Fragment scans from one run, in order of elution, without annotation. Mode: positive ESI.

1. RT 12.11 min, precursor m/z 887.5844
mass/charge | int
----- | -----
177.112 | 0.14
226.976 | 0.24
339.221 | 0.15
591.322 | 1.00
592.323 | 0.62
607.307 | 0.15
608.328 | 0.36
609.331 | 0.81
610.339 | 0.16
611.343 | 0.15
612.335 | 0.26
719.914 | 0.15
821.759 | 0.25
856.528 | 0.15
869.653 | 0.20
871.435 | 0.15
885.751 | 0.92
886.019 | 0.16

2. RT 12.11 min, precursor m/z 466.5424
mass/charge | int
----- | -----
173.921 | 0.51
178.112 | 0.56
188.111 | 0.47
198.002 | 0.41
226.970 | 0.41
242.307 | 1.00
269.028 | 0.49
269.211 | 0.45
315.261 | 0.43
381.916 | 0.43
386.019 | 0.42
399.230 | 0.48
464.295 | 0.40
464.454 | 0.44
464.547 | 0.40

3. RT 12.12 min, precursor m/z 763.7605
mass/charge | int
----- | -----
226.968 | 0.10
489.874 | 0.09
510.372 | 0.08
619.469 | 0.09
685.502 | 0.09
746.582 | 0.14
746.831 | 0.42
747.084 | 0.13
747.324 | 0.10
747.569 | 0.13
750.574 | 0.08
760.596 | 0.08
760.666 | 0.09
761.087 | 0.46
761.344 | 0.97
761.592 | 1.00
761.847 | 0.54
762.103 | 0.23

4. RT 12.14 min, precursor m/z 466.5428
mass/charge | int
----- | -----
139.110 | 0.91
158.971 | 0.96
159.014 | 1.00
160.017 | 0.84
242.285 | 0.91
301.226 | 0.68
415.383 | 0.65
423.986 | 0.84
452.967 | 0.98
464.360 | 0.65
464.405 | 0.68
464.492 | 0.42

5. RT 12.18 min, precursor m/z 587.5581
mass/charge | int
----- | -----
126.153 | 0.32
221.185 | 0.37
223.197 | 0.29
227.007 | 0.55
262.273 | 0.31
267.215 | 0.32
301.285 | 0.55
313.283 | 1.00
323.257 | 0.29
332.298 | 0.29
364.299 | 0.33
368.383 | 0.37
388.128 | 0.38
454.498 | 0.32
557.232 | 0.40
582.052 | 0.30
584.960 | 0.30
585.502 | 0.49

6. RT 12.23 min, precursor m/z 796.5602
mass/charge | int
----- | -----
226.955 | 0.50
491.337 | 0.56
525.834 | 0.48
724.516 | 0.46
735.508 | 0.51
758.026 | 0.49
761.033 | 1.00
761.292 | 0.98
761.533 | 0.79
761.789 | 0.78
762.044 | 0.74
783.551 | 0.63
792.298 | 0.46
793.530 | 0.51
793.708 | 0.48
794.562 | 0.67
794.729 | 0.49
795.047 | 0.51

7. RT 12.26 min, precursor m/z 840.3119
mass/charge | int
----- | -----
226.986 | 0.15
362.987 | 0.15
430.987 | 0.08
433.414 | 1.00
434.420 | 0.32
451.437 | 0.09
452.429 | 0.13
565.343 | 0.14
702.980 | 0.14
797.658 | 0.07
797.928 | 0.08
798.670 | 0.08
809.172 | 0.09
822.938 | 0.09
823.191 | 0.15
823.437 | 0.16
823.689 | 0.16
827.436 | 0.08

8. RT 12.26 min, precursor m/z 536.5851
mass/charge | int
----- | -----
147.135 | 0.38
158.995 | 0.33
240.782 | 0.34
282.332 | 0.30
284.346 | 1.00
285.348 | 0.38
298.359 | 0.39
315.757 | 0.41
318.842 | 0.36
402.047 | 0.27
417.848 | 0.50
430.844 | 0.34
472.253 | 0.29
482.301 | 0.37
495.449 | 0.28
496.439 | 0.33
499.437 | 0.36
533.641 | 0.34

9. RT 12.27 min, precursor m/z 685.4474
mass/charge | int
----- | -----
117.098 | 0.56
153.099 | 0.60
187.166 | 0.66
226.966 | 1.00
273.285 | 0.54
285.211 | 0.52
311.958 | 0.68
325.233 | 0.54
329.272 | 0.79
362.950 | 0.52
578.887 | 0.49
590.925 | 0.78
597.421 | 0.52
631.074 | 0.68
651.481 | 0.54
653.011 | 0.58
683.535 | 0.99
683.600 | 0.90

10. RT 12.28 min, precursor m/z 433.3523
mass/charge | int
----- | -----
50.995 | 0.13
101.862 | 0.10
111.913 | 0.10
122.944 | 0.10
152.109 | 0.09
158.981 | 0.10
159.982 | 0.11
184.945 | 0.11
226.970 | 1.00
227.971 | 0.11
239.272 | 0.12
277.145 | 0.09
278.021 | 0.11
374.245 | 0.09
389.325 | 0.10
393.992 | 0.10
430.461 | 0.12
431.329 | 0.09

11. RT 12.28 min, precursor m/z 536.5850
mass/charge | int
----- | -----
111.095 | 0.51
122.102 | 0.43
216.933 | 0.54
247.262 | 0.44
284.316 | 1.00
285.324 | 0.87
295.716 | 0.42
418.366 | 0.57
433.364 | 0.44
438.530 | 0.44
444.485 | 0.42
492.601 | 0.75
497.425 | 0.49
533.607 | 0.47
534.411 | 0.53
534.573 | 0.66
534.616 | 0.69
534.869 | 0.46

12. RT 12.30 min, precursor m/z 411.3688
mass/charge | int
----- | -----
105.072 | 0.47
122.953 | 0.38
147.094 | 0.36
147.137 | 0.31
157.115 | 0.37
158.976 | 0.36
173.146 | 0.34
175.131 | 0.40
191.193 | 0.37
225.174 | 0.33
243.152 | 0.36
245.083 | 0.39
253.013 | 0.32
285.278 | 0.41
307.191 | 0.47
308.193 | 0.34
340.240 | 0.44
409.265 | 1.00

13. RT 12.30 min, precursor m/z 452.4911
mass/charge | int
----- | -----
95.096 | 0.36
102.111 | 0.36
184.899 | 0.33
200.219 | 0.34
226.969 | 0.29
228.253 | 1.00
256.279 | 0.37
257.276 | 0.31
258.277 | 0.33
284.304 | 0.31
337.894 | 0.40
351.100 | 0.33
354.243 | 0.43
372.226 | 0.37
389.238 | 0.29
392.831 | 0.35
413.296 | 0.32
450.402 | 0.33

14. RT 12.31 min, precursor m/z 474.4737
mass/charge | int
----- | -----
90.988 | 0.07
135.020 | 0.06
240.126 | 0.08
256.256 | 0.07
425.249 | 0.07
431.477 | 0.06
433.315 | 0.06
433.377 | 1.00
434.388 | 0.17
452.290 | 0.09
452.399 | 0.06
453.387 | 0.07
471.155 | 0.06
471.369 | 0.06
471.447 | 0.08
472.394 | 0.08
472.445 | 0.11
472.512 | 0.09

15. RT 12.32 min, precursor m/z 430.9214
mass/charge | int
----- | -----
56.889 | 0.07
57.029 | 0.07
112.891 | 0.07
158.993 | 0.11
226.987 | 1.00
227.992 | 0.06
279.210 | 0.08
294.980 | 0.06
298.015 | 0.05
360.973 | 0.06
413.323 | 0.06
429.370 | 0.07
429.394 | 0.19

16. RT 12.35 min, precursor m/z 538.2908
mass/charge | int
----- | -----
140.148 | 0.10
180.181 | 0.10
200.952 | 0.10
204.096 | 0.09
209.159 | 0.09
226.954 | 0.11
274.914 | 0.10
284.306 | 0.28
285.306 | 0.10
299.321 | 0.09
302.030 | 0.09
384.289 | 0.09
481.128 | 0.10
494.537 | 0.17
526.052 | 0.10
536.381 | 0.10
536.589 | 1.00
536.666 | 0.10

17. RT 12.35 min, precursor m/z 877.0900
mass/charge | int
----- | -----
226.964 | 0.17
362.943 | 0.14
592.266 | 0.14
593.284 | 0.50
594.289 | 0.83
595.297 | 0.17
823.549 | 0.15
834.607 | 0.16
837.646 | 0.15
848.220 | 0.14
860.086 | 0.20
860.351 | 0.21
872.596 | 1.00
873.599 | 0.85
873.686 | 0.15
873.734 | 0.14
874.603 | 0.43
874.700 | 0.25

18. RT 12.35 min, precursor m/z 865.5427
mass/charge | int
----- | -----
444.683 | 0.15
533.271 | 0.53
587.238 | 0.41
588.245 | 0.38
592.273 | 0.60
593.292 | 1.00
786.556 | 0.26
798.029 | 0.17
802.821 | 0.15
823.076 | 0.21
823.324 | 0.15
823.570 | 0.19
834.095 | 0.18
845.365 | 0.18
845.843 | 0.33
846.847 | 0.17
848.828 | 0.26
865.539 | 0.51

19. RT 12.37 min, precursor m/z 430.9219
mass/charge | int
----- | -----
124.127 | 0.10
158.968 | 0.15
159.968 | 0.14
175.003 | 0.08
214.157 | 0.08
215.247 | 0.08
226.957 | 1.00
227.961 | 0.08
228.961 | 0.08
262.221 | 0.07
320.879 | 0.08
338.128 | 0.07
362.941 | 0.09
413.261 | 0.10
428.379 | 0.07

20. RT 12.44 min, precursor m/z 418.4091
mass/charge | int
----- | -----
129.151 | 0.05
216.929 | 0.05
255.091 | 0.07
273.080 | 0.05
273.729 | 0.06
282.193 | 0.07
307.106 | 0.05
347.185 | 0.05
349.194 | 0.05
415.017 | 0.08
416.254 | 0.05
416.392 | 0.05
418.411 | 1.00

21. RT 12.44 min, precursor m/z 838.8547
mass/charge | int
----- | -----
226.958 | 0.84
503.255 | 0.64
504.258 | 0.33
521.273 | 0.48
565.259 | 1.00
566.908 | 0.49
798.569 | 0.32
808.815 | 0.34
823.330 | 0.56
823.574 | 0.44
823.832 | 0.66
824.070 | 0.34
824.338 | 0.33
834.331 | 0.48
834.590 | 0.69
834.837 | 0.33
835.081 | 0.47
835.333 | 0.38

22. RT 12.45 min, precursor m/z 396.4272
mass/charge | int
----- | -----
128.149 | 0.07
158.967 | 0.08
177.173 | 0.07
195.222 | 0.08
226.956 | 0.07
245.301 | 0.07
263.124 | 0.08
284.306 | 0.11
329.244 | 0.07
336.160 | 0.08
340.363 | 0.32
341.358 | 0.07
354.809 | 0.07
367.877 | 0.07
382.086 | 0.08
393.220 | 0.09
394.364 | 0.07
396.427 | 1.00

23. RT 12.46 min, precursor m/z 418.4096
mass/charge | int
----- | -----
196.015 | 0.75
216.938 | 1.00
236.079 | 0.67
241.087 | 0.66
272.248 | 0.66
286.961 | 0.71
307.130 | 0.64
331.205 | 0.59
384.914 | 0.74
389.288 | 0.72
407.011 | 0.59
414.461 | 0.66
416.225 | 0.74

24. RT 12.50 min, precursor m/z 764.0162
mass/charge | int
----- | -----
226.943 | 0.09
626.362 | 0.05
735.457 | 0.06
743.203 | 0.05
746.466 | 0.05
746.715 | 0.12
746.963 | 0.12
760.030 | 0.07
760.496 | 0.06
760.550 | 0.05
760.969 | 0.44
761.224 | 0.53
761.341 | 0.07
761.475 | 1.00
761.565 | 0.05
761.726 | 0.40
761.979 | 0.22
762.220 | 0.08

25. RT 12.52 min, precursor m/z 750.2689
mass/charge | int
----- | -----
226.927 | 0.28
683.393 | 0.19
709.300 | 1.00
710.301 | 0.27
711.299 | 0.63
712.305 | 0.28
721.142 | 0.14
735.410 | 0.41
735.666 | 0.50
735.915 | 0.68
736.172 | 0.35
736.425 | 0.26
736.675 | 0.16
746.436 | 0.17
746.674 | 0.27
746.919 | 0.42
747.173 | 0.26
747.428 | 0.20

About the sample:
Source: Cyanobacteria
Instrument: maXis
Study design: A collection of cyanobacterial samples (plate 31) analysed by LC-MS/MS on a maXis instrument for GNPS molecular networking. Runs are fractions or extracts of different cyanobacterial strains, with no designed comparison between conditions.
Method: maXis instrument
Project: Cyanobacterial collection Plate31
Accession: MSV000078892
